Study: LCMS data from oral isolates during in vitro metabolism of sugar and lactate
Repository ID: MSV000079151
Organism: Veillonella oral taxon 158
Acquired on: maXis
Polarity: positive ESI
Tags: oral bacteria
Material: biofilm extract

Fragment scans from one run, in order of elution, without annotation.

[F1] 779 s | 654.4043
651.915 <4>  651.424 <8>
622.427 <6>  621.920 <8>
621.417 <19>  620.921 <56>
620.420 <100>

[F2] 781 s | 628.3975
628.397 <26>  625.637 <11>
598.896 <32>  598.395 <100>
597.716 <11>  594.892 <11>
242.925 <13>  226.170 <11>
218.120 <11>  173.080 <14>

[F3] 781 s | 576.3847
576.384 <100>  574.405 <3>
573.433 <2>  539.344 <2>
448.936 <2>  384.252 <2>
270.976 <3>  265.161 <2>
226.948 <3>  177.108 <6>

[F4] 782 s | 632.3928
630.457 <6>  629.478 <5>
629.385 <7>  599.901 <13>
599.398 <26>  598.898 <56>
598.398 <100>  597.332 <6>
493.423 <9>  226.951 <5>

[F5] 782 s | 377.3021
377.303 <100>  375.358 <12>
368.290 <9>  334.303 <8>
301.038 <8>  226.943 <10>
184.926 <9>  182.897 <8>
145.097 <9>  135.004 <10>

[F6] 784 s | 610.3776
608.403 <12>  607.879 <11>
607.385 <16>  607.349 <11>
577.381 <12>  576.882 <100>
576.385 <80>  467.407 <14>
329.242 <89>  255.234 <12>

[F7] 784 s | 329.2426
329.242 <100>  327.341 <9>
327.225 <14>  326.723 <6>
313.245 <8>  289.245 <7>
286.315 <13>  286.290 <8>
262.944 <9>  195.206 <7>

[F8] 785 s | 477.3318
477.333 <100>  475.322 <52>
433.343 <7>  417.340 <6>
382.261 <9>  290.117 <7>
256.252 <8>  217.084 <7>
175.074 <6>  173.076 <7>

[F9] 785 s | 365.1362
365.134 <100>  363.251 <12>
362.250 <16>  342.244 <11>
341.252 <9>  325.225 <10>
322.270 <11>  285.223 <9>
199.093 <10>  95.092 <11>

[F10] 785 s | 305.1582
305.155 <100>  289.155 <6>
266.279 <7>  239.162 <5>
227.135 <12>  121.076 <8>

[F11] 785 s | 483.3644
483.363 <100>  481.558 <27>
481.367 <28>  480.549 <27>
480.354 <31>  404.902 <12>
256.294 <11>  200.945 <12>
188.978 <13>  134.999 <11>

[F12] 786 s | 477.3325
477.329 <100>  475.323 <42>
474.360 <9>  446.305 <11>
439.324 <10>  436.969 <12>
417.388 <10>  417.278 <14>
321.180 <13>  270.975 <15>

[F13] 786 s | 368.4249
368.425 <100>  366.211 <4>
366.133 <4>  350.796 <3>
334.343 <3>  330.254 <4>
329.245 <14>  327.229 <3>
184.883 <3>  135.001 <6>

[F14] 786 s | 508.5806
508.581 <100>  466.972 <6>
428.232 <5>  381.333 <6>
381.200 <6>  296.868 <5>
285.946 <6>  270.324 <6>
222.142 <6>  205.017 <5>

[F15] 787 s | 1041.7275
1041.722 <100>  776.614 <7>
776.577 <11>  774.525 <11>
652.573 <7>  509.571 <7>
465.206 <10>  395.898 <7>
380.955 <7>  352.911 <12>

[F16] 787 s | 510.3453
510.345 <100>  508.678 <2>
508.581 <32>  508.375 <3>
500.343 <2>  499.357 <3>
221.140 <2>  189.139 <2>
151.137 <2>  135.004 <2>

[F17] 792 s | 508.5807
508.579 <100>  396.306 <5>
355.182 <6>  284.294 <6>
228.138 <6>  226.952 <8>
202.140 <7>  200.951 <5>
135.004 <5>  90.973 <6>

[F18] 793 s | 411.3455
411.341 <100>  409.297 <13>
298.347 <8>  265.276 <8>
264.261 <12>  262.254 <7>
216.919 <7>  184.891 <8>
184.076 <14>  107.970 <8>

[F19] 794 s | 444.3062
444.305 <100>  433.325 <16>
425.342 <14>  424.328 <12>
396.263 <16>  311.930 <11>
243.074 <14>  226.942 <12>
216.899 <11>  176.000 <12>

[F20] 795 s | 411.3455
411.343 <100>  409.384 <21>
409.311 <15>  301.134 <22>
299.340 <22>  298.353 <29>
265.270 <17>  250.181 <20>
214.252 <16>  158.188 <22>

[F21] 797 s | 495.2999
495.299 <100>  493.465 <4>
493.332 <4>  440.271 <3>
438.348 <4>  360.321 <11>
338.314 <4>  270.319 <4>
226.952 <8>  158.962 <11>

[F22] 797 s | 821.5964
821.595 <100>  818.677 <8>
817.707 <4>  786.940 <5>
483.361 <6>  365.138 <4>
311.929 <4>  226.952 <11>
200.954 <4>  184.075 <10>

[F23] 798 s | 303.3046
301.221 <97>  301.170 <98>
276.144 <72>  263.132 <77>
248.049 <95>  218.920 <77>
212.238 <78>  205.165 <100>
204.149 <95>  167.014 <83>

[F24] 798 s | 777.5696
777.568 <100>  774.614 <3>
773.624 <2>  734.839 <2>
438.256 <2>  354.298 <1>
270.976 <2>  267.264 <1>
242.082 <1>  184.073 <2>

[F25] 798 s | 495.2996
495.300 <100>  493.329 <14>
492.378 <16>  490.692 <10>
362.939 <14>  362.886 <12>
360.323 <32>  324.195 <10>
184.891 <10>  158.963 <14>

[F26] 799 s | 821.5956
821.588 <100>  818.635 <10>
776.601 <16>  495.837 <11>
488.868 <10>  483.331 <9>
394.300 <10>  376.327 <10>
184.073 <41>  158.966 <11>

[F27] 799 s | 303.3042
301.210 <92>  263.167 <81>
240.154 <98>  151.110 <100>

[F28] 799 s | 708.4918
708.492 <100>  706.566 <22>
594.781 <18>  549.486 <19>
521.460 <18>  341.201 <18>
310.315 <16>  184.071 <25>
164.007 <29>  135.115 <21>

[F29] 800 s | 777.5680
777.566 <100>  775.633 <11>
774.628 <6>  774.527 <5>
441.295 <5>  413.295 <6>
309.992 <6>  243.944 <6>
226.952 <5>  184.075 <9>

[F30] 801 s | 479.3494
479.347 <100>  477.333 <56>
476.327 <18>  218.923 <12>
218.108 <11>  217.111 <12>
216.929 <12>  200.954 <20>
170.016 <14>  125.101 <11>

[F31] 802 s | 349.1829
349.183 <100>  347.312 <7>
347.171 <11>  346.689 <6>
305.127 <6>  269.138 <6>
264.269 <6>  255.256 <7>
253.174 <7>  197.969 <8>

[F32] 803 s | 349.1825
349.182 <100>  343.285 <15>
334.143 <11>  333.129 <10>
184.786 <7>  183.929 <10>
164.149 <14>  150.126 <11>
129.989 <13>

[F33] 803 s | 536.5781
536.578 <100>  477.347 <6>
442.806 <8>  285.293 <6>
284.297 <18>  270.973 <11>
265.967 <7>  221.173 <7>
184.894 <7>  135.001 <9>

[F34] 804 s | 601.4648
601.464 <100>  599.353 <4>
598.380 <2>  597.877 <2>
349.355 <2>  281.144 <2>
200.955 <3>  189.140 <2>
135.002 <3>  132.988 <2>

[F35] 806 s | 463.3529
463.355 <100>  461.380 <13>
461.336 <37>  460.348 <13>
424.333 <11>  397.306 <12>
260.951 <19>  157.106 <12>
120.984 <9>  120.010 <11>

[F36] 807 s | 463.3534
463.353 <100>  461.375 <21>
461.338 <33>  460.373 <29>
418.320 <11>  258.952 <12>
226.953 <14>  200.954 <16>
185.105 <11>  97.111 <16>

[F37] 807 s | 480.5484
480.549 <100>  478.936 <11>
478.522 <13>  478.438 <13>
478.336 <40>  417.284 <11>
413.304 <12>  381.328 <10>
227.258 <12>  216.927 <12>

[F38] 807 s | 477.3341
477.333 <100>  475.318 <32>
442.216 <19>  437.334 <18>
420.231 <16>  342.869 <18>
270.977 <29>  220.165 <19>
184.083 <17>  137.002 <15>

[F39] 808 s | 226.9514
184.207 <52>  167.145 <57>
163.963 <46>  158.962 <100>
149.128 <53>  128.140 <60>
116.975 <51>  114.954 <58>
111.113 <57>  97.103 <73>

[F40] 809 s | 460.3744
460.377 <100>  458.337 <56>
458.308 <38>  430.736 <37>
405.351 <50>  323.920 <38>
273.104 <46>  158.966 <41>
135.120 <52>  132.986 <41>

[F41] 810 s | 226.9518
225.135 <42>  186.111 <54>
184.204 <51>  184.100 <40>
159.966 <64>  158.964 <75>
157.087 <55>  143.958 <100>
111.115 <45>  90.975 <50>

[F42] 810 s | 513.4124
513.413 <100>  511.561 <7>
511.387 <34>  510.843 <6>
510.319 <6>  475.315 <8>
301.211 <8>  244.980 <7>
226.951 <14>  175.077 <6>

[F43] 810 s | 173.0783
173.080 <100>  171.095 <6>
159.088 <10>  146.103 <11>
145.075 <11>  135.101 <9>
132.076 <9>  118.064 <9>
106.064 <11>  98.960 <9>

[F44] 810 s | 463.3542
463.353 <100>  461.336 <36>
326.900 <8>  242.287 <8>
236.055 <9>  226.952 <8>
211.065 <8>  196.078 <9>
135.003 <7>  132.984 <9>

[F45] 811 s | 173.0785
173.078 <100>  160.099 <11>
158.101 <13>  146.087 <15>
107.970 <10>

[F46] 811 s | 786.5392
786.532 <100>  650.857 <13>
424.173 <12>  315.002 <14>
309.254 <11>  226.947 <12>
184.113 <13>  184.073 <90>
124.088 <12>  122.096 <61>

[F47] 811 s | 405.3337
405.333 <100>  363.353 <12>
363.277 <11>  270.979 <21>
264.270 <36>  215.182 <12>
184.075 <42>  176.087 <12>
135.003 <36>  132.995 <13>

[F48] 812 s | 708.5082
708.510 <100>  664.458 <37>
663.456 <77>  607.389 <36>
552.329 <28>  551.329 <78>
497.274 <20>  496.272 <71>
495.265 <92>  439.193 <50>

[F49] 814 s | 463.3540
463.352 <100>  461.335 <16>
452.833 <5>  427.249 <4>
381.332 <5>  371.214 <5>
341.069 <5>  270.980 <4>
231.054 <4>  158.965 <5>

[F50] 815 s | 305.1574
305.157 <100>  303.177 <6>
303.150 <8>  260.890 <5>
212.241 <6>

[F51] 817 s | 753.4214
753.421 <20>  750.542 <16>
688.431 <14>  687.439 <21>
686.925 <14>  686.434 <71>
685.433 <100>  270.978 <21>
213.964 <14>  150.131 <15>

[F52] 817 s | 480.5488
480.551 <100>  478.341 <18>
443.296 <12>  442.303 <20>
441.295 <47>  423.354 <13>
419.305 <22>  256.262 <35>
109.104 <11>  107.087 <14>

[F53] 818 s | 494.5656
494.565 <100>  492.374 <7>
491.390 <8>  477.326 <7>
452.364 <7>  382.324 <7>
371.402 <8>  329.207 <7>
270.978 <8>  158.961 <8>

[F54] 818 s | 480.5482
480.548 <100>  478.359 <33>
478.328 <26>  441.298 <88>
353.871 <26>  325.997 <30>
260.941 <24>  226.958 <27>
164.920 <29>  158.964 <32>

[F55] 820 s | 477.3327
477.333 <100>  475.316 <83>
461.352 <40>  270.978 <55>
228.274 <43>  216.923 <31>
173.079 <27>  136.109 <28>
135.002 <84>  129.985 <30>

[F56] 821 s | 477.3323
477.333 <100>  475.323 <42>
474.360 <24>  364.109 <23>
284.293 <36>  270.972 <45>
256.258 <35>  250.178 <28>
200.196 <24>  135.001 <33>

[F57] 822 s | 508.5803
508.581 <100>  492.544 <7>
478.775 <8>  465.376 <11>
464.359 <9>  441.292 <7>
370.903 <7>  287.307 <6>
243.127 <6>  173.129 <7>

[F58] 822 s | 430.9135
429.374 <22>  429.312 <11>
428.455 <10>  428.414 <12>
362.926 <11>  319.302 <11>
286.263 <11>  226.949 <100>
195.070 <11>  182.894 <12>

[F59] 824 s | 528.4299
528.433 <100>  526.696 <19>
526.609 <21>  526.437 <18>
525.611 <17>  480.514 <28>
463.355 <23>  461.330 <18>
322.997 <17>  129.987 <19>

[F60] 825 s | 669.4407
669.439 <100>  666.498 <14>
666.438 <14>  648.433 <10>
407.197 <11>  312.303 <17>
311.294 <16>  284.270 <20>
283.262 <37>  255.231 <10>
